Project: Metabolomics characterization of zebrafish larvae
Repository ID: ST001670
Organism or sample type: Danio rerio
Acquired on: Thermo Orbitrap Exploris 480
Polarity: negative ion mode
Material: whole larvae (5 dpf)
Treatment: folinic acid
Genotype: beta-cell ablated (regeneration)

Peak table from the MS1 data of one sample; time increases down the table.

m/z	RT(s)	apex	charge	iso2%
346.974	566	8.1e4	-	-
487.002	566	6.6e4	-	-
389.989	566	6.1e4	-	-
606.940	566	5.8e4	-	-
85.004	567	5.5e5	-	-
75.009	567	4.3e5	-	-
157.012	567	8.1e4	-	-
90.020	567	6.8e4	-	-
99.020	567	5.5e4	-	-
113.981	568	2.0e5	-	-
93.009	568	1.8e5	-	-
442.992	568	1.3e5	-	-
569.006	568	5.7e4	-	-
112.986	568	6.1e5	-	-
83.025	568	4.2e5	-	-
98.025	568	3.5e5	-	-
102.020	568	1.4e5	-	-
111.020	568	9.4e4	-	-
74.025	568	8.6e4	-	-
110.981	568	8.5e4	-	-
117.019	568	7.0e4	-	-
262.976	568	5.8e4	-	-
206.005	569	5.3e5	-	-
225.024	569	1.9e5	-	-
210.008	569	1.6e5	-	-
303.982	569	1.3e5	-	-
620.022	569	7.7e4	-	-
208.998	569	7.5e4	-	-
471.991	569	6.4e4	-	-
355.995	569	5.8e4	-	-
456.017	570	1.1e5	1	-
305.046	570	7.9e4	-	-
92.012	571	1.3e5	-	-
202.091	571	6.9e4	-	-
146.035	571	5.8e4	-	-
276.992	572	6.0e5	1	-
345.016	572	5.9e5	-	-
181.009	572	5.8e5	-	-
567.006	572	5.8e5	1	-
470.987	572	5.7e5	-	-
263.013	572	5.7e5	-	-
358.995	572	5.1e5	-	-
99.006	572	5.0e5	-	-
649.009	572	4.3e5	1	7
119.035	572	3.9e5	-	-
619.019	572	3.4e5	-	-
440.998	572	3.4e5	1	-
552.990	572	3.4e5	1	-
288.008	572	3.4e5	-	-
360.989	572	3.1e5	-	-
427.019	572	3.0e5	-	-
715.038	572	3.0e5	-	-
141.010	572	2.7e5	-	-
179.038	572	2.5e5	-	-
224.978	572	2.3e5	-	-
523.001	572	2.3e5	-	-
194.989	572	2.2e5	-	-
492.990	572	2.2e5	-	-
634.993	572	2.1e5	-	-
410.988	572	2.1e5	-	-
282.958	572	2.0e5	-	-
331.000	572	1.9e5	-	-
509.022	572	1.7e5	-	-
701.023	572	1.7e5	-	-
574.994	572	1.7e5	-	-
370.011	572	1.6e5	-	-
731.012	572	1.6e5	-	-
260.976	572	1.5e5	-	-
413.003	572	1.5e5	-	-
456.972	572	1.4e5	-	-
248.997	572	1.4e5	-	-
716.997	572	1.3e5	-	-
236.065	572	1.3e5	-	-
210.000	572	1.3e5	-	-
656.996	572	1.2e5	-	-
605.004	572	1.1e5	-	-
560.978	572	1.0e5	-	-
349.049	572	1.0e5	-	-
292.002	572	1.0e5	-	-
524.996	572	9.8e4	-	-
538.975	572	9.8e4	-	-
166.994	572	9.7e4	-	-
428.977	572	9.6e4	-	-
141.005	572	9.5e4	-	-
508.964	572	9.3e4	-	-
452.014	572	9.2e4	-	-
797.042	572	9.1e4	-	-
813.015	572	9.1e4	-	-
620.978	572	8.8e4	-	-
672.970	572	8.8e4	-	-
446.964	572	8.8e4	-	-
119.017	572	8.7e4	-	-
746.986	572	8.6e4	-	-
590.966	572	8.5e4	-	-
494.948	572	8.3e4	-	-
273.992	572	7.8e4	-	-
431.052	572	7.8e4	-	-
495.006	572	7.7e4	-	-
642.981	572	7.5e4	-	-
426.961	572	7.1e4	-	-
